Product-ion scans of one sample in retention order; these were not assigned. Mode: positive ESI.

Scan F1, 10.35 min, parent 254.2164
mz_array: [115.0516, 122.0647, 139.0736, 142.0833, 154.0626, 161.1279, 174.0926, 179.0688, 181.0746, 182.0784, 191.0806, 191.1416, 193.1269, 195.9729, 197.0723, 209.0719, 210.0726, 212.9157, 227.0812, 228.0867, 231.8934, 237.0546]
intensity_array: [0.02, 0.02, 0.03, 0.03, 0.06, 0.02, 0.03, 0.03, 0.52, 0.11, 0.02, 0.03, 0.02, 0.02, 0.02, 0.24, 0.07, 0.02, 1.00, 0.06, 0.02, 0.04]

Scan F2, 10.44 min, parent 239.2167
mz_array: [96.0744, 98.0701, 108.0820, 109.0649, 120.0854, 121.0949, 123.0429, 125.0726, 127.0593, 134.0956, 135.1025, 136.1114, 137.0538, 143.0854, 148.0765, 150.0889, 150.1308, 162.0899, 178.1226, 179.1293, 194.1891, 225.0464]
intensity_array: [0.04, 0.03, 0.05, 0.07, 0.03, 0.04, 0.05, 0.03, 0.05, 0.03, 0.03, 0.11, 0.03, 0.03, 0.06, 0.03, 0.11, 0.09, 1.00, 0.14, 0.06, 0.03]

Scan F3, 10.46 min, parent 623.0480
mz_array: [289.9432, 291.9420, 311.9455, 331.9562, 333.9508, 349.9648, 351.9622, 353.9567, 373.9662, 393.9719, 395.9704, 413.9796, 415.9741, 455.9885, 457.9870, 475.9957, 477.9905, 478.9894, 494.0019, 540.0084, 541.0080, 558.0202]
intensity_array: [0.06, 0.05, 0.05, 0.11, 0.08, 0.04, 0.10, 0.05, 0.05, 0.25, 0.06, 0.19, 0.13, 0.23, 0.07, 0.24, 0.39, 0.05, 0.05, 1.00, 0.10, 0.34]

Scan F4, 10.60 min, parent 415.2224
mz_array: [107.0838, 109.0340, 118.9908, 119.0611, 119.0855, 120.0889, 121.1018, 125.0660, 135.0798, 136.0887, 144.0624, 168.0448, 174.0431, 191.1044, 197.0863, 210.0361, 211.1311, 268.1214, 269.1752, 381.2892, 382.2912, 413.2766]
intensity_array: [0.08, 0.04, 0.03, 0.03, 1.00, 0.05, 0.04, 0.04, 0.12, 0.03, 0.04, 0.03, 0.03, 0.03, 0.04, 0.03, 0.03, 0.03, 0.04, 0.10, 0.03, 0.03]

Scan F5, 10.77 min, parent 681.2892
mz_array: [142.9461, 155.0810, 165.0468, 192.1469, 244.0963, 256.1746, 275.0583, 295.1480, 350.9831, 351.2080, 366.1330, 397.1015, 453.1735, 453.2062, 533.2184, 550.2074, 565.2024, 591.2804, 635.2571, 678.4546, 679.2606, 679.4594]
intensity_array: [0.21, 0.28, 0.21, 0.23, 0.19, 0.19, 0.20, 0.20, 0.23, 0.28, 0.31, 0.22, 0.22, 0.21, 0.21, 0.42, 0.19, 1.00, 0.21, 0.22, 0.72, 0.22]

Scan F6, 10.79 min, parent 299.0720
mz_array: [119.0786, 134.0651, 151.1057, 207.0280, 209.0692, 221.1851, 225.0406, 226.0462, 227.0187, 248.9873, 265.0215, 266.0197, 266.9959, 267.9990, 269.0048, 279.2310, 281.0494, 282.0511, 283.0297, 284.0323, 285.0256, 286.0315]
intensity_array: [0.09, 0.10, 0.08, 0.10, 0.07, 0.10, 0.38, 0.08, 0.15, 0.17, 0.20, 0.19, 0.55, 0.08, 0.18, 0.15, 0.24, 0.10, 1.00, 0.29, 0.10, 0.11]

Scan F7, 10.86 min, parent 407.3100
mz_array: [100.0752, 112.0743, 135.1175, 155.0211, 168.0773, 170.0225, 171.0129, 171.0443, 196.1309, 210.1372, 214.1036, 279.1490, 291.1192, 305.1254, 305.1743, 309.2476, 324.2297, 326.9883, 349.1993, 358.3490, 362.1970, 369.2834]
intensity_array: [0.10, 0.10, 0.08, 0.31, 0.08, 0.14, 1.00, 0.08, 0.10, 0.08, 0.08, 0.07, 0.07, 0.09, 0.11, 0.09, 0.15, 0.08, 0.08, 0.10, 0.10, 0.11]

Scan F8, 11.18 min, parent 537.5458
mz_array: [120.0832, 148.1220, 164.9363, 205.1536, 215.1503, 231.0174, 238.0196, 261.0998, 281.2963, 282.2343, 282.2811, 283.2800, 293.2247, 299.2991, 313.1523, 337.0376, 367.1473, 376.2178, 447.2281, 461.2473, 461.2829, 485.3025]
intensity_array: [0.04, 0.04, 0.07, 0.05, 0.04, 0.04, 0.04, 0.04, 0.15, 0.04, 1.00, 0.32, 0.04, 0.17, 0.04, 0.04, 0.04, 0.03, 0.04, 0.04, 0.06, 0.04]

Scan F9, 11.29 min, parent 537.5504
mz_array: [124.0853, 154.0889, 177.0886, 187.0301, 227.0686, 254.2546, 255.2510, 263.0326, 269.2182, 277.2791, 281.2942, 282.2781, 283.2829, 284.2852, 289.1627, 299.3043, 308.1544, 345.9833, 355.0593, 485.2991, 492.2483, 535.3187]
intensity_array: [0.03, 0.03, 0.03, 0.03, 0.04, 0.05, 0.03, 0.03, 0.04, 0.03, 0.19, 1.00, 0.33, 0.04, 0.03, 0.18, 0.04, 0.03, 0.04, 0.03, 0.04, 0.04]

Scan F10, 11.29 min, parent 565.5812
mz_array: [138.0476, 193.0899, 211.1512, 234.0697, 250.9921, 252.0879, 261.1294, 272.1516, 280.2735, 282.2798, 283.2810, 299.3058, 300.3113, 309.3200, 310.3127, 311.3150, 312.3158, 327.3394, 336.0610, 434.2412, 480.2586, 522.2514]
intensity_array: [0.05, 0.05, 0.06, 0.05, 0.05, 0.05, 0.05, 0.05, 0.06, 0.91, 0.06, 0.24, 0.09, 0.08, 1.00, 0.22, 0.07, 0.28, 0.05, 0.05, 0.05, 0.05]

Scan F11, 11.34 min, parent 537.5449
mz_array: [120.0877, 137.0950, 178.0486, 181.0875, 205.0994, 207.0641, 211.1460, 239.0810, 254.2521, 267.0325, 281.2983, 282.2802, 283.2822, 285.0468, 299.1320, 299.3037, 308.2583, 310.3103, 449.0730, 461.2666, 491.2567, 517.1731]
intensity_array: [0.02, 0.03, 0.03, 0.05, 0.02, 0.03, 0.03, 0.03, 0.03, 0.03, 0.17, 1.00, 0.15, 0.03, 0.02, 0.16, 0.03, 0.06, 0.03, 0.03, 0.02, 0.03]

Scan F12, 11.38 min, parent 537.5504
mz_array: [164.9351, 169.0449, 194.0540, 225.0405, 233.0118, 254.2523, 281.2951, 282.2810, 283.0317, 283.2769, 285.0402, 293.1430, 299.0560, 299.3075, 300.0574, 300.3095, 356.0758, 420.1621, 421.2527, 461.2829, 466.1916, 535.3076]
intensity_array: [0.03, 0.03, 0.03, 0.03, 0.02, 0.03, 0.20, 1.00, 0.08, 0.10, 0.08, 0.03, 0.03, 0.12, 0.03, 0.03, 0.03, 0.02, 0.02, 0.04, 0.03, 0.05]

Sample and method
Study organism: Colostethus panamansis
Instrument: maXis
Study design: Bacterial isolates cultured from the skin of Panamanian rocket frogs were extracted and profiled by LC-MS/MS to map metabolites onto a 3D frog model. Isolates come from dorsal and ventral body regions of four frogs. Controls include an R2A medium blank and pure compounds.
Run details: medium: R2A broth; setting: ventral skin; extract: ethyl acetate
Title: 3D molecular cartography of the Panamanian rocket frog Colostethus panamansis (Dendrobatidae)
